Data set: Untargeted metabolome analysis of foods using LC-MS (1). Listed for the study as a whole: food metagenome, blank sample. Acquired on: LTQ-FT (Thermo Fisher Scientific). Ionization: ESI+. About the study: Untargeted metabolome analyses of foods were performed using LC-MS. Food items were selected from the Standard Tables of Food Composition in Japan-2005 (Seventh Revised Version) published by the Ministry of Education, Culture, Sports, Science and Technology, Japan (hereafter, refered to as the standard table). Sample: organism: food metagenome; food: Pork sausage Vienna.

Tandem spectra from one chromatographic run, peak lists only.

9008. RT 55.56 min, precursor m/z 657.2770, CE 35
# MZ	Relative (%)
642.7798	69.4
640.4677	6.0
639.3199	100.0
621.1046	40.4
613.0099	73.6
611.2939	21.6
583.7519	18.1
578.4785	65.1
528.3835	13.5
494.2535	30.7
479.0912	5.4
439.8603	6.4
382.0586	33.2
344.7700	45.2
344.1604	52.3
333.0870	20.4
325.9109	16.0
314.2541	57.4
301.2341	11.9
260.0937	12.4
174.9268	5.4

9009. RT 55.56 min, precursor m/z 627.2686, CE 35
# MZ	Relative (%)
614.9850	10.5
612.6447	16.4
611.2633	66.0
610.3661	30.2
600.3027	16.1
597.2672	44.7
593.8256	31.2
593.1796	27.7
585.9793	12.5
583.3266	16.4
571.6843	29.1
569.4558	25.8
566.3176	29.0
554.8333	11.4
540.5087	22.5
539.3482	23.0
492.3033	10.5
473.3933	30.3
467.3239	23.6
403.4621	10.5
402.3599	46.0
385.2129	19.5
383.2865	14.6
367.1939	16.3
356.8557	10.9
316.1978	36.0
315.3620	100.0
271.1434	13.8

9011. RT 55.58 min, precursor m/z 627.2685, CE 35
# MZ	Relative (%)
611.5212	20.9
610.2585	18.3
609.3640	5.3
594.3342	3.1
591.2921	3.7
586.6577	2.9
583.6594	2.2
581.8015	5.1
573.5380	5.0
569.6850	2.4
568.0319	3.0
566.9155	4.4
559.9619	2.7
556.2833	5.2
547.5348	3.0
542.5778	2.8
502.3823	4.4
491.4235	4.0
475.3751	2.0
472.5422	3.9
462.1219	3.5
402.4453	11.3
400.9990	2.9
392.8859	3.1
333.1572	3.1
315.2069	100.0
314.1404	68.0

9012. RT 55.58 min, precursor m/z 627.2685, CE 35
# MZ	Relative (%)
611.7501	9.2
611.1033	100.0
601.4875	19.3
593.4774	22.6
586.3242	13.9
581.5157	4.9
557.5048	5.2
544.5115	8.4
514.8065	9.7
497.9366	41.5
482.5309	7.3
473.4458	28.4
416.9421	7.7
339.8555	63.5
325.1884	6.7
321.2330	8.5
316.1462	21.7
315.1276	58.4
281.1495	4.0
176.9321	15.6

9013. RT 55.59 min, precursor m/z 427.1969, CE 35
# MZ	Relative (%)
419.7232	33.7
412.4108	6.9
411.7693	18.8
410.2502	100.0
409.1431	36.6
400.9488	11.2
392.1971	4.3
390.1064	4.9
383.3894	5.4
382.4040	17.8
369.2525	6.9
345.0401	10.2
339.3789	9.1
337.8593	3.9
325.0772	5.6
319.7465	4.5
315.1402	66.9
314.1282	22.0
296.8484	8.8
289.2617	11.6
285.9565	6.5
271.0828	8.7
268.9986	17.4
260.9921	4.2
225.2601	7.3
207.0693	5.7
192.0957	13.3
177.0517	6.1

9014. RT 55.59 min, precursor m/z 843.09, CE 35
# MZ	Relative (%)
826.6057	49.0
825.3954	64.2
824.5541	36.2
807.4797	11.0
806.8085	10.6
806.1203	23.4
800.2899	38.7
799.6161	16.7
796.3749	36.6
778.6614	73.2
776.3596	29.7
753.6572	15.8
747.3063	100.0
739.3983	9.6
729.2967	8.4
699.4786	6.0
654.3777	22.3
630.6465	62.6
600.1954	39.4
529.8026	14.8
518.0869	7.5
514.4066	13.7
511.9086	31.6
507.3085	48.0
468.9531	58.8
453.1393	48.2
446.2427	48.7
429.2483	22.2

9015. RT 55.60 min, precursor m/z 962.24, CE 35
# MZ	Relative (%)
944.6679	99.2
925.7940	28.3
918.0732	44.8
868.7435	18.8
849.1446	27.3
811.4841	100.0
786.1771	16.7
779.2618	46.5
768.8530	56.3
767.6733	23.8
690.3503	30.0
655.4518	7.4
642.3525	57.3
621.2944	24.4
574.3824	21.4
557.5624	58.6
366.1200	59.6
343.3730	30.4

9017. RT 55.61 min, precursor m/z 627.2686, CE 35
# MZ	Relative (%)
619.7033	40.3
615.2549	18.3
612.5351	27.5
611.5410	64.9
610.8378	19.9
610.2008	12.0
597.3661	28.5
593.1730	18.1
590.8774	11.8
582.5184	22.6
496.7442	15.4
492.5421	18.0
482.3134	27.5
471.2072	18.2
469.4196	14.1
467.2051	9.4
457.3469	9.2
456.3939	20.9
436.2975	16.8
419.2108	20.2
412.8559	15.4
401.9224	9.5
342.9520	13.2
316.0907	59.1
315.2218	71.3
314.2739	100.0
307.1413	8.7
237.0148	10.0

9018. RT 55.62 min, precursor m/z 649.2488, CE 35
# MZ	Relative (%)
631.3273	12.5
630.6896	2.3
624.6566	7.9
602.8393	3.5
587.5516	3.0
476.8339	2.9
464.0961	2.3
430.9776	2.7
336.1772	100.0

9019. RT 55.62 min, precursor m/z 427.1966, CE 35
# MZ	Relative (%)
412.7813	29.0
410.9174	10.1
410.1899	98.7
409.3953	74.7
405.1580	23.3
401.3438	7.6
400.3549	6.4
396.8936	18.3
396.2482	23.6
391.4344	12.5
387.0365	41.3
383.3093	6.6
382.3303	17.0
365.3006	15.5
355.2169	12.0
350.3141	6.0
343.1489	10.6
340.3357	12.2
334.0649	15.5
316.1162	9.2
315.2811	100.0
314.0370	68.3
286.1732	12.9
268.7282	5.7
249.2300	10.4
240.0025	6.9
236.9093	10.2
197.8123	7.0

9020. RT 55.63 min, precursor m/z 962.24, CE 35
# MZ	Relative (%)
951.9450	55.4
947.5688	61.0
943.7236	40.5
930.1705	97.9
927.9553	54.9
926.6495	90.6
918.4330	24.2
913.3024	100.0
898.3037	58.4
888.2029	18.6
886.2457	58.3
873.0599	25.2
872.0430	28.1
869.1447	68.6
868.2222	92.9
862.1678	27.5
846.2429	44.2
844.3721	29.2
822.6047	52.7
786.3801	19.6
779.5326	87.0
776.9694	56.0
748.5734	29.7
731.6203	32.6
718.8482	18.6
671.3240	88.4
635.6319	66.6
538.5040	31.6

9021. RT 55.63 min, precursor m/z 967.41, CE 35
# MZ	Relative (%)
958.6670	16.7
949.7457	28.1
946.2231	46.4
943.6887	75.9
931.1457	25.0
912.6921	52.9
911.3912	100.0
902.7723	9.1
899.0831	7.1
836.5124	10.1
785.0820	16.7
768.3644	8.6
761.5921	23.1
742.5140	6.1
653.9506	5.2
618.4684	18.0
507.1848	3.5
473.1650	12.7
300.1042	20.0
292.2624	8.4

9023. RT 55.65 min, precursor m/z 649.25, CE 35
# MZ	Relative (%)
635.3492	15.1
616.0427	3.7
578.3436	5.8
336.2878	100.0

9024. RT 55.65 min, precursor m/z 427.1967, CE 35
# MZ	Relative (%)
419.4302	6.8
412.2730	6.4
411.6559	10.5
410.4295	38.5
409.3643	18.8
404.1230	9.8
400.4163	32.3
398.3783	6.7
395.3786	7.0
392.3061	13.7
390.4026	5.7
389.3678	12.9
383.0058	6.6
382.3200	23.1
379.1248	5.6
367.3167	6.3
366.3694	6.2
365.3511	4.6
339.3265	9.8
337.3526	7.7
330.1129	4.9
328.1047	8.9
325.3811	6.2
315.2322	100.0
314.3149	36.1
284.0201	8.1
268.8093	5.1
196.9180	5.2

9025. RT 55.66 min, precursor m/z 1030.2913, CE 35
# MZ	Relative (%)
1008.2878	31.1
995.8750	57.0
976.3680	6.0
960.0586	100.0
945.5771	28.7
841.4463	11.8
718.4378	7.4
717.1368	33.3
681.1024	43.7
381.7211	10.9
314.9265	26.7

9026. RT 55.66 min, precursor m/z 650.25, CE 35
# MZ	Relative (%)
639.2344	39.2
632.3608	3.5
621.9956	7.6
614.0715	8.3
612.1013	5.1
553.9422	2.1
536.0421	5.0
492.7292	6.1
464.0201	6.8
393.2985	3.5
384.1433	15.0
337.1985	100.0
336.2620	95.3
332.6697	7.3

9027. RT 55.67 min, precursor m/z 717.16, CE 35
# MZ	Relative (%)
699.2802	3.7
680.9853	3.6
404.1934	100.0
368.2915	17.7

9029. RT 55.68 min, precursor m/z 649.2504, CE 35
# MZ	Relative (%)
631.2750	3.1
613.0533	2.3
587.3498	2.2
336.2509	100.0

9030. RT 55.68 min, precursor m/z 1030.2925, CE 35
# MZ	Relative (%)
1016.1364	22.4
1006.9510	100.0
993.0874	9.6
942.1630	11.8
857.7013	25.1
717.1173	68.2

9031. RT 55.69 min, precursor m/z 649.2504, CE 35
# MZ	Relative (%)
642.4573	3.9
632.0223	13.9
613.9310	3.0
604.1476	2.4
564.4877	2.0
536.1642	11.0
519.2715	2.1
502.1401	2.2
478.7216	2.0
377.3184	3.3
337.2605	94.9
336.2156	100.0

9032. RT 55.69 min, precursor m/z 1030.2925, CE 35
# MZ	Relative (%)
1016.6921	46.3
986.4962	8.8
954.2478	36.8
823.5529	88.1
815.9965	61.7
680.5201	100.0
623.8994	59.9
544.5410	10.8

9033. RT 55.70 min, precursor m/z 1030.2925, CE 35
# MZ	Relative (%)
484.2904	79.6
399.8181	100.0

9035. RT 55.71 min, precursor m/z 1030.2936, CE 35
# MZ	Relative (%)
919.7241	100.0
837.2021	24.5
718.0937	17.1
681.2938	34.4
591.4650	16.2

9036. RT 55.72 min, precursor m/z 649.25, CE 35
# MZ	Relative (%)
635.6659	7.6
632.2024	8.2
628.1285	9.8
614.2919	3.4
600.6486	2.5
591.2487	2.3
573.4882	2.3
572.4807	3.2
552.2325	4.3
524.3158	2.6
516.0881	2.2
499.3652	3.0
489.1779	3.2
476.5752	3.5
337.2382	100.0
336.1754	98.9
305.3671	4.1

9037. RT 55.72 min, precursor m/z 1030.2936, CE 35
# MZ	Relative (%)
1013.5309	22.8
995.3928	18.6
872.2422	6.6
863.1807	26.6
808.8014	6.5
723.6285	7.8
718.0540	100.0
717.2365	23.2

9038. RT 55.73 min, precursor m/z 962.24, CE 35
# MZ	Relative (%)
947.7293	7.7
907.2674	100.0
805.2148	14.8
770.9555	6.1
767.6747	18.1
749.4775	16.9
658.6016	19.4
408.1772	4.3

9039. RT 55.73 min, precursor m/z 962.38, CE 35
# MZ	Relative (%)
943.3222	10.3
942.2265	28.9
932.4569	10.2
930.4592	21.5
923.9613	12.5
919.7814	100.0
918.3396	72.5
878.7682	18.9
831.4019	13.8
816.1101	17.3
767.7436	11.6
765.5269	11.2
758.3126	25.2
660.8375	20.5
655.1854	28.1
648.5969	10.2
633.1812	11.5
589.4302	16.4
578.2656	35.4

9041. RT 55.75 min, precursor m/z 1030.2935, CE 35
# MZ	Relative (%)
715.1970	100.0
680.5846	39.6

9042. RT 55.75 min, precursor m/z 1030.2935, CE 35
# MZ	Relative (%)
1014.8082	29.2
970.3422	35.7
948.7101	32.5
838.7489	51.3
783.9808	42.3
757.1282	100.0
734.6040	8.2
680.2703	24.2
673.4018	13.6
569.0320	27.2
504.1427	29.3

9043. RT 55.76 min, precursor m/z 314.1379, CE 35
# MZ	Relative (%)
179.0070	69.4
177.9835	100.0
177.0110	68.0
146.0377	7.1
145.0119	5.2

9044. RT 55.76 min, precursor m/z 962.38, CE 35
# MZ	Relative (%)
936.3086	20.3
934.5930	8.7
913.9538	100.0
887.2943	18.4
886.3494	48.4
871.8073	12.1
863.1324	26.1
800.7079	27.2
780.6414	35.0
772.2537	8.7
767.5014	47.9
661.1784	15.3
649.3549	10.6
637.3019	18.4
621.6578	31.4
619.6999	19.5
577.3107	8.0
506.5338	41.8
478.3781	23.9

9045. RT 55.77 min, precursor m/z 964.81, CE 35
# MZ	Relative (%)
951.2477	86.9
946.8167	43.5
939.6522	91.4
930.3136	15.8
929.1366	27.4
831.4609	35.0
824.2968	46.8
816.7386	100.0
775.5175	55.1
702.7339	27.4
662.2777	29.3
657.3913	13.5
639.4304	29.7
637.4890	42.5
610.6923	14.6
508.5691	40.3
502.4458	26.9
486.2527	41.4

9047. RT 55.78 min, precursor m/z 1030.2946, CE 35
# MZ	Relative (%)
966.4882	8.6
918.8904	51.3
753.8899	100.0
718.0393	23.8
355.2799	20.3

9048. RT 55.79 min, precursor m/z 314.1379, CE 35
# MZ	Relative (%)
179.0056	56.3
178.0329	100.0
177.0132	66.4
146.9584	3.0
146.0138	7.4
144.9924	4.7

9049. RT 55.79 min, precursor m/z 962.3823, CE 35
# MZ	Relative (%)
781.7709	94.0
640.2465	45.1
571.6823	98.0
285.4609	100.0

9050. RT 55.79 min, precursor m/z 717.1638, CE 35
# MZ	Relative (%)
699.4529	2.7
698.2602	2.9
404.1165	100.0
403.2573	2.9
368.2951	5.3

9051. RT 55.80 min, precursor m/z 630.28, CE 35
# MZ	Relative (%)
612.4029	44.4
611.4765	80.7
608.7250	24.9
598.3594	17.1
583.3079	37.8
571.6215	37.6
570.7250	40.8
569.4100	49.9
557.2697	19.7
492.3276	20.3
483.3508	14.0
475.2695	13.0
474.3192	32.4
471.1711	22.8
454.1561	17.3
409.1307	34.4
404.3983	31.0
403.3630	23.2
402.4352	90.2
396.2210	17.3
366.2145	22.8
360.0692	20.7
355.3664	25.2
323.3251	17.1
316.9884	32.0
316.1950	14.2
314.1243	100.0
228.0940	23.3

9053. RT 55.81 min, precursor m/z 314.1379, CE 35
# MZ	Relative (%)
285.1633	2.2
179.0034	58.4
177.9960	100.0
177.0467	78.8
146.8875	2.1
146.0429	7.2
144.9532	6.2

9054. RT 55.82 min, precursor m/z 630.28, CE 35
# MZ	Relative (%)
613.3832	43.1
612.4688	43.6
594.2330	66.6
579.3615	58.0
526.6832	48.8
475.4127	83.8
473.8204	66.0
446.2960	35.7
403.4603	100.0
320.2517	51.5
316.3375	12.4
228.1405	36.5

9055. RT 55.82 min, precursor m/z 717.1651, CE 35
# MZ	Relative (%)
681.2155	2.7
404.1479	100.0
402.3029	2.3
368.1812	6.6
353.0555	2.8

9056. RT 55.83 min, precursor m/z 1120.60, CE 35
# MZ	Relative (%)
924.8295	16.4
915.1287	61.6
913.7209	21.2
895.1495	83.3
807.2367	100.0
766.2291	13.0

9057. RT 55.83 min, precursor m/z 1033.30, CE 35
# MZ	Relative (%)
1015.8251	25.1
1013.0312	21.7
989.8323	89.7
888.0016	100.0
852.3157	14.1
753.3522	46.2
441.0083	6.3

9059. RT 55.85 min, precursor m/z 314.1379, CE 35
# MZ	Relative (%)
177.0061	100.0
145.0092	5.7

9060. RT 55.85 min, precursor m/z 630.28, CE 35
# MZ	Relative (%)
613.2796	16.5
612.3439	97.1
611.4415	33.5
606.6052	21.7
598.2426	31.3
596.2673	21.9
595.5547	27.8
585.5715	16.0
583.7183	100.0
582.4604	17.9
581.2464	39.2
577.5838	35.4
557.2698	24.8
553.1005	13.3
542.0884	14.6
531.0338	23.7
517.1606	18.3
474.1330	65.8
441.2885	13.2
428.2235	13.4
403.3364	30.1
402.4054	22.3
362.4182	13.7
361.3339	23.9
315.3213	29.1
314.3618	30.0
279.9241	26.5
229.2684	19.3

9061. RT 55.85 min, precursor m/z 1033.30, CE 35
# MZ	Relative (%)
1015.2949	26.3
1004.2722	100.0
935.2660	94.4
628.2371	67.2

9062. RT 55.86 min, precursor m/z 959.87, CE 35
# MZ	Relative (%)
925.4105	100.0

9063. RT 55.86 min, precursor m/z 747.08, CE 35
# MZ	Relative (%)
738.4116	27.7
729.1331	79.6
724.5800	14.6
715.2433	20.3
714.5207	12.8
711.7475	10.5
703.4609	19.9
701.2447	40.6
682.8045	67.9
680.4911	100.0
647.4985	24.4
643.7881	7.2
640.7820	11.9
600.2877	9.5
599.3821	6.7
593.1392	23.6
570.7294	12.0
560.2039	10.0
487.3863	7.3
479.0117	37.1
443.6509	14.1
433.3900	14.5
388.2700	6.1
383.3263	7.3
380.3568	11.7
370.1887	36.1
344.3242	14.4
330.3804	32.9

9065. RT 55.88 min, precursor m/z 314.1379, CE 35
# MZ	Relative (%)
177.0222	100.0
145.0081	6.5

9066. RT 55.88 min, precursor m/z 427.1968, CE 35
# MZ	Relative (%)
412.0819	2.6
409.3435	19.0
408.1867	6.3
404.9508	3.5
394.4843	2.2
391.1201	2.9
381.4660	2.4
366.2152	2.8
365.3906	2.6
364.1825	2.4
353.1575	3.8
339.1080	8.2
314.1474	100.0
313.0631	2.2
310.1128	2.3
303.0475	3.3
287.2845	2.0
185.0569	4.1

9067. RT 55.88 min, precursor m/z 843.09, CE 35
# MZ	Relative (%)
825.3665	100.0
815.3959	2.4
810.1456	4.2
807.2350	7.3
804.8239	9.2
798.5590	5.4
785.3168	10.8
770.1191	19.4
747.1756	50.3
729.3386	84.1
713.4752	4.8
705.6979	4.3
688.4687	14.1
685.7819	16.7
668.2413	12.3
666.3074	9.4
656.1551	2.9
651.4344	7.0
649.0162	13.5
646.3126	7.4
626.6060	9.2
567.1496	9.6
535.4781	2.8
529.2361	10.3
512.2681	12.8
494.1844	3.5
463.6625	8.9
409.1603	2.8

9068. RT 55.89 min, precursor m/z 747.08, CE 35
# MZ	Relative (%)
738.2275	34.5
729.1318	75.3
728.1694	51.7
725.1909	95.5
718.3503	34.0
715.5463	100.0
703.6774	16.7
702.4548	20.8
682.6595	37.1
659.5217	25.5
648.5218	28.8
644.1585	17.3
637.1522	34.2
617.1260	24.3
614.1295	14.3
608.5145	89.1
604.9109	51.8
600.3652	48.8
589.7932	31.3
583.4641	26.7
506.2208	30.4
505.3467	22.9
434.1846	16.6
433.0733	28.9
383.3822	19.9
314.3788	17.6
270.2265	20.2
249.0154	12.0
